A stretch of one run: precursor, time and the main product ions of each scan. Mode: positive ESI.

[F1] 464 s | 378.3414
97.1270 46
107.1045 38
117.1262 36
133.1264 326
134.1299 43
135.1228 36
151.1427 999
152.1460 145
179.1664 38
231.1327 44
243.1412 38
333.4095 36
337.2061 38
338.2158 66
339.2903 60
357.3025 70
361.4431 664
362.4467 201

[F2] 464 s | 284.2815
109.1326 539
111.1498 342
125.1351 657
129.1353 355
135.1601 394
139.1543 460
143.1499 342
149.1758 736
153.1729 342
157.1703 565
163.1999 329
165.2123 355
177.2178 408
181.2150 486
195.2421 355
209.2545 473
213.2533 342
265.3319 999

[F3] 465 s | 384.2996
121.1281 509
124.1582 666
135.1204 470
135.1572 999
147.1609 685
161.1787 451
162.1924 451
164.2017 431
180.1685 431
189.2269 470
196.1680 451
222.2207 470
244.2773 431
245.2511 451
284.7671 470
344.2913 451
359.3021 724
382.3352 451

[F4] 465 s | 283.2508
107.0849 193
109.0991 276
111.1155 212
121.0996 391
135.1147 461
139.1102 312
149.1306 345
153.1266 418
163.1458 464
167.1422 288
177.1607 235
181.1570 241
191.1791 190
195.1721 191
209.1881 166
247.2400 999
265.2502 447
266.2518 155

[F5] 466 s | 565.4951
95.0836 63
109.0994 72
121.0987 58
135.1155 62
167.1412 53
199.1681 63
213.1838 62
247.2395 248
248.2421 62
265.2505 999
266.2546 229
283.2609 591
284.2653 137
309.2773 73
529.4957 220
530.5006 68
547.5040 114
548.5117 88

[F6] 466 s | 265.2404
109.1016 220
111.1167 177
119.0853 170
121.0985 510
123.1184 163
125.0919 177
135.1166 460
139.1116 298
141.1261 156
149.1292 262
163.1449 305
165.1604 382
177.1622 255
179.1749 276
191.1879 198
192.1749 163
247.2382 999
263.2417 269

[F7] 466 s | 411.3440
107.0470 500
107.0850 659
124.1209 500
135.1145 859
145.1027 599
157.0961 999
177.0873 520
177.1658 599
184.1062 479
187.0284 520
191.1785 599
195.1215 479
253.0555 539
317.3042 839
389.2422 599
393.3465 619
396.4192 939
397.4277 520

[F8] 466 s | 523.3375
113.1281 178
121.0984 164
147.1165 171
148.1263 171
163.0815 157
169.0973 200
225.2635 178
245.1389 193
283.2628 164
286.8646 157
309.2781 285
310.2839 278
365.1311 178
425.3329 157
469.3238 164
521.2103 999
521.3517 350
521.4072 235

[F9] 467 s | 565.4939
97.0993 120
135.1148 218
163.1441 140
209.1873 133
213.1825 127
227.1957 130
241.2139 120
247.2384 364
265.2508 999
266.2530 238
283.2617 859
284.2619 140
285.2823 137
325.1884 127
338.1046 130
529.4973 205
547.4977 176
549.5191 124

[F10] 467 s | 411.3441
107.0459 614
133.0999 386
147.0755 351
157.0965 421
161.0944 403
177.0956 421
182.0965 386
185.1299 842
217.0795 368
233.2220 421
251.0479 351
255.2105 421
273.0258 368
297.2507 421
375.3186 403
396.4213 999
397.4214 386
408.3697 473

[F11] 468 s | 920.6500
133.0832 628
177.0905 614
215.1886 414
247.9298 400
319.9346 514
321.9300 699
365.1277 528
379.2057 428
424.2590 400
453.9525 528
565.9693 757
566.9509 500
577.2906 585
677.9793 999
789.9899 742
790.9850 471
899.4265 414
903.6625 585

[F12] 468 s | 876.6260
95.0831 449
122.0323 428
124.1210 469
134.0858 489
159.1223 632
218.1913 449
265.1679 530
337.1187 530
365.1458 591
428.2775 530
465.3055 612
471.2653 693
535.3669 428
774.1117 428
808.8553 489
859.6282 999
860.6462 693
861.6423 510

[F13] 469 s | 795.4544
124.0813 224
138.0422 215
188.0988 207
201.1094 198
207.1374 198
301.2028 198
337.1028 999
365.1349 362
423.3589 198
449.2994 241
540.1022 258
577.3066 405
580.3392 198
640.9412 215
669.3594 276
723.4291 224
791.5715 224
793.5475 241

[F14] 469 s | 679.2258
106.0323 39
153.9858 34
177.1091 37
227.1327 32
234.1768 42
238.0014 35
243.0935 32
337.1042 778
338.1109 66
365.1328 999
366.1368 284
367.1325 58
368.1360 35
393.2263 35
431.3652 32
438.2054 34
461.9669 37
471.1309 34

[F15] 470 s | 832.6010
133.0844 239
177.1103 204
265.1667 113
309.1907 122
313.3124 187
353.2150 135
357.3336 169
397.2372 178
521.3375 126
522.3444 130
523.3621 269
586.3411 113
591.3757 130
669.6638 122
815.6079 999
816.6043 443
817.6163 169
829.5776 130

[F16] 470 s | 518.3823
107.0830 109
125.0940 102
171.1018 79
177.0897 147
227.1264 781
228.1349 96
236.1859 56
243.1250 68
245.1359 245
246.1385 177
313.2708 309
314.2752 56
377.1905 60
481.3510 171
483.3656 999
484.3706 414
485.3651 56
515.3763 70

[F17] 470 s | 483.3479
125.0920 656
133.0877 913
137.1280 342
141.1129 371
172.1019 328
201.1409 328
207.1058 314
227.1275 970
228.1332 414
231.1744 314
239.1406 328
240.2394 314
405.3706 357
435.3657 670
480.3873 728
480.7900 328
481.3681 999
481.8106 328

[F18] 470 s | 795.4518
102.0677 165
129.0512 188
215.1304 176
233.0827 159
233.1769 153
237.1157 141
337.1036 200
366.1396 170
381.3012 223
412.2485 165
455.2334 264
472.0718 165
485.3738 153
577.2963 176
615.9570 147
669.3344 188
792.5074 147
793.5638 999

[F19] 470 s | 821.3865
105.0308 180
135.1146 197
177.0890 325
178.0940 238
201.1032 209
295.1536 221
377.1895 192
399.1749 197
411.3600 999
412.3596 453
523.3586 273
578.3027 261
579.3125 180
599.2819 261
600.2786 273
617.2899 459
618.2985 180
819.5400 186

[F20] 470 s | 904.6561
117.0891 563
174.1612 538
195.1438 717
232.1958 999
272.0956 692
276.2005 666
289.1118 769
295.1912 692
357.2730 563
445.2710 640
482.5004 563
493.3863 615
507.3647 640
525.2581 563
713.5198 563
747.4564 692
887.6559 563
888.6697 563

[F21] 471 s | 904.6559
117.0891 182
173.1521 999
231.1967 327
233.1805 151
253.1284 145
289.2370 320
293.1485 145
311.2499 145
345.2194 145
399.3288 157
496.3793 188
523.3550 188
587.2801 157
618.8912 151
837.5881 145
887.5825 151
887.6545 188
888.6683 145

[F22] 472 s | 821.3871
105.0314 610
111.0431 246
121.0985 222
123.0425 515
177.0905 539
178.0917 357
287.1813 254
393.2851 214
411.3596 959
412.3607 928
445.2303 262
578.3018 476
599.2768 626
600.2856 428
617.2910 999
618.2961 341
775.5397 293
819.6074 325

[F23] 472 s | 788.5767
111.0469 160
133.0835 263
177.1100 302
309.1908 142
313.3125 121
337.0981 124
353.2153 124
357.3406 128
365.1376 224
415.2369 114
429.2344 117
471.2692 181
472.2760 178
755.4958 149
771.5808 999
772.5810 526
773.5659 163
774.5001 124

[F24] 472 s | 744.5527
103.0361 146
111.1171 218
117.0896 189
133.0833 567
177.1106 539
221.1366 199
269.2812 160
309.1953 286
313.3074 281
314.3160 189
328.2165 170
337.1009 766
365.1348 194
397.2361 189
503.3033 204
727.5582 999
728.5577 466
729.5604 165

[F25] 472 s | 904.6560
133.0840 138
173.1523 999
174.1597 138
174.2079 99
175.1315 103
177.1566 95
231.1923 359
232.1964 150
233.8908 95
247.1854 95
289.2329 193
291.2231 107
495.3653 126
720.4777 99
818.1552 107
887.4404 95
887.6573 126
888.6752 186

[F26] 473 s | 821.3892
111.0413 309
137.0977 238
177.0893 532
255.1600 193
365.1254 345
411.3579 999
412.3573 243
578.2993 208
579.3004 228
599.2801 674
600.2861 355
617.2921 390
619.2942 198
800.4485 254
817.6044 167
818.4086 162
818.5621 208
818.6110 193

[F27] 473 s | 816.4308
105.0320 157
111.0435 249
177.0889 597
178.0939 116
337.1004 116
365.1284 112
377.1949 188
411.3604 119
577.2971 999
578.3005 259
579.3051 269
599.2736 177
605.3457 338
749.5397 112
799.4378 501
800.4316 188
801.4468 112
812.4459 106

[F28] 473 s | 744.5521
89.0594 88
117.0901 131
133.0833 485
221.1344 162
265.1640 221
266.1660 93
309.1899 164
313.3088 219
314.3100 95
337.1048 395
338.1086 145
357.3357 247
366.1433 98
381.1109 93
503.2948 171
727.5540 999
728.5555 457
729.5547 105

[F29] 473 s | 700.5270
105.0372 132
111.1135 100
133.0835 173
163.0730 240
177.1109 161
265.1635 86
313.3074 115
337.1017 579
338.1047 110
339.1069 88
344.1557 115
353.2133 78
357.3364 100
459.2719 191
460.2786 103
683.5268 999
684.5297 330
685.5278 159

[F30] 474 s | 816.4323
105.0321 385
111.0479 144
177.0895 392
178.0962 187
200.8590 101
201.1109 176
377.1908 169
405.2344 122
577.2983 999
578.3002 255
579.3066 234
599.2755 194
605.3471 155
617.2881 155
677.4086 162
799.4354 309
800.4443 140
801.4456 137

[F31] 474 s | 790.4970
101.0576 458
111.0406 597
147.0647 430
215.1232 527
341.2657 500
401.2062 388
415.2558 416
429.2438 527
430.2589 444
449.3252 610
541.3635 652
629.3481 402
629.3785 735
755.5043 763
756.5059 999
773.4943 638
774.4999 485
788.6190 652

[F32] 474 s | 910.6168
95.0850 383
107.0851 366
115.0500 350
209.0904 366
221.1321 483
225.0369 383
267.1790 399
271.2042 450
289.2436 500
332.2122 433
337.1059 383
483.3653 466
609.6964 416
788.5161 549
890.6625 366
906.7036 399
907.7050 999
908.6985 483

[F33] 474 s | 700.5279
117.0903 46
133.0843 256
163.0745 73
177.1099 233
178.1113 44
221.1354 81
265.1624 132
313.3072 151
314.3102 48
337.1029 603
338.1046 111
357.3352 200
397.2407 43
459.2773 122
683.5292 999
684.5324 358
685.5392 158
686.5334 54

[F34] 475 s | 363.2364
105.0329 447
105.8930 125
106.0384 158
121.0235 440
149.0220 519
150.0221 125
163.0746 999
163.1170 177
164.0777 493
167.0306 145
168.0313 158
191.0603 125
192.9391 145
243.1015 434
276.1044 145
325.1851 138
330.6990 145
361.2407 138

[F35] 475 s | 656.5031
119.0484 86
133.0855 508
221.1401 123
293.2062 80
313.3074 220
339.1035 97
357.3318 140
358.3357 103
365.1308 106
371.2241 97
415.2553 325
416.2606 83
419.3711 88
595.4737 103
639.5016 999
640.5017 502
641.5055 111
642.5267 80

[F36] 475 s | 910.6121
107.9653 526
121.0984 526
149.0181 657
155.0656 526
215.0544 552
225.1113 526
278.0304 552
306.2089 578
308.8831 631
348.9936 605
365.1471 552
385.2387 657
452.0506 631
501.2921 605
549.3768 631
729.8624 684
906.6964 999
907.6759 578

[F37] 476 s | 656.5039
117.0900 46
133.0845 155
177.1113 144
221.1364 88
265.1634 57
269.2839 33
309.1872 42
313.3070 127
314.3097 44
353.2085 62
357.3323 101
371.2258 35
397.2430 31
415.2519 128
595.4759 45
639.5028 999
640.5049 434
641.5093 99

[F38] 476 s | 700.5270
105.0327 122
133.0830 188
163.0745 160
186.1350 87
221.1350 160
231.1249 84
269.2889 87
313.3079 118
314.3092 90
337.1019 999
338.1070 494
339.0996 136
343.1515 111
344.1575 143
401.2061 97
577.2726 84
683.5267 668
684.5328 195

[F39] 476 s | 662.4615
107.0830 298
133.0832 480
145.1224 298
149.1007 324
168.1010 324
173.0761 350
211.9606 298
241.1986 337
277.9212 311
307.1421 324
337.1053 454
365.1310 999
440.3050 337
642.5030 545
658.5355 532
659.3627 389
659.5452 610
660.5635 519

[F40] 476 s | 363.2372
97.0238 117
105.0319 583
106.0341 133
121.0260 144
133.0840 117
149.0204 710
151.0990 139
163.0733 760
164.0772 999
167.0268 144
243.0978 350
265.1381 266
321.1021 128
322.1039 72
345.3302 111
357.1150 117

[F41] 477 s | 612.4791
133.0838 122
134.0868 31
177.1108 163
221.1357 74
225.2559 25
265.1632 63
309.1873 24
313.3080 75
353.2140 37
357.3358 110
358.3439 32
371.2257 150
402.3546 29
507.4256 30
551.4458 34
595.4768 999
596.4808 370
597.4837 105

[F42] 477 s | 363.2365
105.0340 347
106.0380 187
121.0285 102
122.0303 139
149.0222 999
149.1325 102
150.0224 112
163.0737 460
164.0757 599
165.2010 112
166.0838 118
184.9789 112
186.9853 123
243.0981 267
266.9942 107
302.2148 139
330.2371 118
359.0983 112

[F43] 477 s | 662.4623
117.1022 353
150.0979 382
163.0768 308
175.1331 338
177.0828 338
233.9124 382
277.1929 338
297.2309 308
321.2380 323
357.7734 323
365.1277 999
365.2314 323
410.3660 323
428.3564 353
578.7458 323
635.3768 338
659.5350 573
660.4453 353

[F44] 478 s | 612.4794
133.0849 162
177.1110 141
221.1363 80
225.2579 34
265.1611 63
269.2823 46
309.1860 43
313.3078 95
314.3104 48
353.2105 29
357.3339 61
358.3398 38
371.2260 168
372.2298 34
551.4503 37
595.4761 999
596.4791 331
597.4837 81

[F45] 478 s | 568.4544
105.0316 32
133.0841 108
177.0898 149
177.1097 92
221.1358 59
239.1463 22
265.1656 46
269.2821 24
313.3078 59
314.3099 25
327.1996 170
328.2027 30
357.3362 109
377.1971 28
507.4191 24
551.4504 999
552.4529 316
553.4572 74

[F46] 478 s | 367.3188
95.0812 21
97.0943 20
107.0851 23
117.0676 22
131.0870 36
133.1013 38
137.1327 26
146.1128 21
147.1145 34
157.0969 20
159.1157 35
161.1300 29
201.1572 21
237.2168 22
243.0983 28
247.2386 20
365.1345 999

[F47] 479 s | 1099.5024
105.0317 301
111.0418 179
129.0523 62
177.0886 999
178.0915 174
183.0992 198
201.1090 87
255.1538 86
377.1950 638
378.1967 111
383.2106 82
577.2962 255
777.4046 263
778.4019 128
905.4441 79
906.4558 67
924.4593 75
977.4951 94

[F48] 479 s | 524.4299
133.0836 79
177.1101 88
221.1361 40
283.1725 130
284.1743 30
313.3076 58
314.3119 26
357.3335 31
507.4227 999
508.4251 214
509.4296 56

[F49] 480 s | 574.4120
105.0313 431
115.9621 413
134.0879 413
141.1141 603
179.1172 413
222.1379 431
233.0700 741
291.0887 413
297.1373 465
337.1029 810
365.1344 999
366.1342 758
370.7334 448
377.1963 551
497.3774 413
554.4603 517
555.4150 500
571.4940 517

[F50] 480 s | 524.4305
133.0843 128
177.1097 92
221.1361 27
265.1618 20
269.2816 22
283.1733 184
313.3080 95
357.3332 34
507.4232 999
508.4257 290
509.4281 39

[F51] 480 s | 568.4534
133.0831 189
134.0842 39
177.1093 114
221.1367 76
225.2591 51
261.1104 58
265.1637 42
283.1733 40
302.2104 37
313.3069 158
314.3050 67
327.2005 158
328.2031 46
357.3325 89
358.3429 74
551.4499 999
552.4509 315
553.4534 132

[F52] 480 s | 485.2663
105.0089 220
105.0319 347
142.1196 220
155.1793 373
169.1178 186
177.0875 610
178.0918 466
201.1574 212
217.0266 220
240.1499 313
261.1020 212
310.1209 203
313.2729 186
345.1154 195
465.2790 212
465.3534 195
465.4003 999
466.3973 635

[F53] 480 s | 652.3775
105.0320 214
111.0430 88
129.0515 99
177.0880 999
178.0910 128
201.1081 126
313.2338 394
314.2353 142
329.1657 72
337.1023 657
338.1039 214
339.1142 81
377.1939 554
378.1997 203
459.2830 85
513.3349 196
514.3431 77
635.3770 203

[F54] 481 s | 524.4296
133.0837 91
177.1107 77
221.1383 37
239.1426 26
265.1639 27
269.2802 30
283.1721 187
284.1754 42
313.3089 79
357.3318 56
507.4233 999
508.4268 345
509.4298 77
521.2112 31
522.2150 23

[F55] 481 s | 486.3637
466.4021 999
484.6730 884

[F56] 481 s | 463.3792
105.0321 271
111.0444 95
127.1471 108
129.0530 114
133.0828 800
151.0947 159
177.0894 999
178.0931 176
195.1215 110
225.2544 138
239.1467 472
240.1488 161
313.3101 161
341.2643 174
357.3370 83
358.3333 127
419.3677 114
443.3723 87

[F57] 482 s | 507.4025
109.1088 160
113.1265 187
133.0848 326
177.1079 222
225.2665 166
239.1500 146
240.1499 153
265.1355 139
283.1625 257
314.3123 180
358.3327 173
365.1412 347
366.1470 208
451.3155 153
463.3048 153
463.3986 999
464.4022 472
466.4254 146

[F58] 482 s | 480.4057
105.0321 44
133.0844 127
177.0895 421
178.0924 47
221.1380 38
239.1471 243
240.1504 31
269.2090 29
269.2841 20
313.3083 56
341.2670 47
357.3337 25
463.3977 999
464.4005 281
465.4027 48

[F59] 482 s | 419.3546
107.0685 70
133.0832 433
134.0882 96
141.1632 108
151.0932 108
155.1798 79
156.1755 63
173.1259 63
177.1098 260
178.1160 79
195.1202 999
196.1226 190
225.2516 67
313.3075 101
314.3093 67
372.7199 65
375.3406 60
385.2441 58

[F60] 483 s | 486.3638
115.0351 866
120.9870 832
142.1602 766
177.0916 832
198.1324 733
254.8521 733
261.1173 899
313.2771 766
342.2780 733
350.1984 999
377.1817 766
405.3555 966
466.4151 766
467.3468 766
467.4239 766
483.3542 799
483.9426 799
484.3935 899

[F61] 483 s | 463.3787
93.0699 46
105.0315 209
106.0323 46
118.0765 46
129.0514 135
133.0849 155
177.0893 999
178.0908 159
179.0905 67
195.1175 77
239.1469 73
269.2825 85
341.2652 139
342.2675 56
377.7148 50
419.3676 356
420.3747 95
421.2627 50

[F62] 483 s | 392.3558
107.0683 26
125.1314 29
133.0842 284
134.0889 36
141.1616 33
151.0948 999
152.0984 87
153.0978 26
155.1761 48
225.2525 54
313.3061 61
331.3142 22
344.9425 21
375.3442 793
376.3476 171

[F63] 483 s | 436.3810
133.0839 124
151.0958 22
177.1103 71
195.1209 264
196.1252 28
313.3050 37
419.3708 999
420.3741 204
421.3773 37

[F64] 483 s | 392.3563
107.0689 34
111.1156 21
133.0846 280
141.1611 34
151.0950 999
152.0984 68
155.1780 25
169.1909 29
225.2565 29
313.3083 53
375.3444 732
376.3479 256
377.3504 39

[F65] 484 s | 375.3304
89.0538 55
107.0665 55
119.0853 66
127.1472 55
133.0847 490
134.0858 61
134.9575 55
139.1492 55
151.0950 999
153.1332 66
155.1758 61
169.1926 55
183.1068 63
215.1360 63
253.1631 55
299.1495 63
313.3013 58
322.9251 58

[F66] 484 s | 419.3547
107.9654 81
113.1366 81
119.0875 85
123.1152 81
133.0830 524
134.0868 93
169.1957 150
171.1356 97
173.1441 89
177.1114 268
195.1207 999
227.2433 85
243.0920 118
262.1173 89
341.3222 89
375.3423 142
386.3178 93
401.2234 85

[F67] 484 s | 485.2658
105.0336 999
136.1032 488
141.1098 837
167.1126 558
173.1507 953
174.1554 488
177.1116 604
178.0921 999
185.1199 674
191.0055 535
195.1202 558
225.0750 535
227.0815 627
231.1954 511
281.1454 535
399.0268 488
405.3569 906
406.3597 511

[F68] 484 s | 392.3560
89.0573 23
107.0663 30
113.1305 29
133.0846 271
141.1622 37
151.0946 999
152.0983 71
155.1761 26
225.2563 34
251.0426 21
313.3042 42
353.3039 42
375.3431 727
376.3483 202
377.3496 46

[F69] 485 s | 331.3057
105.0320 270
107.0678 431
107.0910 65
107.9625 48
129.9896 68
135.0750 79
149.0581 999
150.0586 106
197.1286 65
219.1346 65
241.1611 68
295.1909 79

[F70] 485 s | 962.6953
111.0379 200
115.1111 426
173.1521 999
177.0857 217
231.1941 895
234.1762 209
237.1121 217
291.2094 365
322.1141 217
337.1056 209
347.2728 261
349.2506 209
449.3192 209
747.4276 217
801.4354 209
945.6962 452
946.7083 235
947.7056 217

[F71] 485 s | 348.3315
89.0555 74
107.0688 999
108.0747 74
109.0711 67
125.1306 67
149.0591 61
151.0928 71
155.1751 58
173.0933 74
175.1167 61
225.2496 129
269.2794 58
275.1633 71
311.2240 61
331.3149 447
332.3153 93
334.6912 61
346.2094 67

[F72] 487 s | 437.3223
121.1008 282
133.1007 295
149.1057 371
186.1325 307
187.1419 320
197.1375 307
203.1439 333
212.1490 307
225.1266 295
231.1533 435
239.1530 307
241.1618 295
259.2030 333
264.0847 371
282.9588 410
323.0434 346
419.3784 999
421.3647 371

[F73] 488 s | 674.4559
111.0813 93
125.0901 93
163.0713 305
213.1082 200
223.1058 100
227.1220 215
283.2585 141
321.1061 100
337.1008 134
365.1320 178
383.2039 219
401.2166 305
419.2335 100
483.3705 160
639.4405 293
657.4756 141
671.3721 999
672.3719 550

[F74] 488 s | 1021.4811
122.1006 360
155.0857 270
177.0875 460
201.1077 280
378.1931 320
446.2328 300
493.3538 340
545.2366 410
623.2990 330
677.3524 290
778.4182 290
799.3896 789
800.3896 999
801.4086 360
817.3957 710
818.3925 380
881.3873 390
1018.4905 280

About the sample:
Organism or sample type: Homo sapiens
Mass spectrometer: maXis
Sample: material: skin swab
Project: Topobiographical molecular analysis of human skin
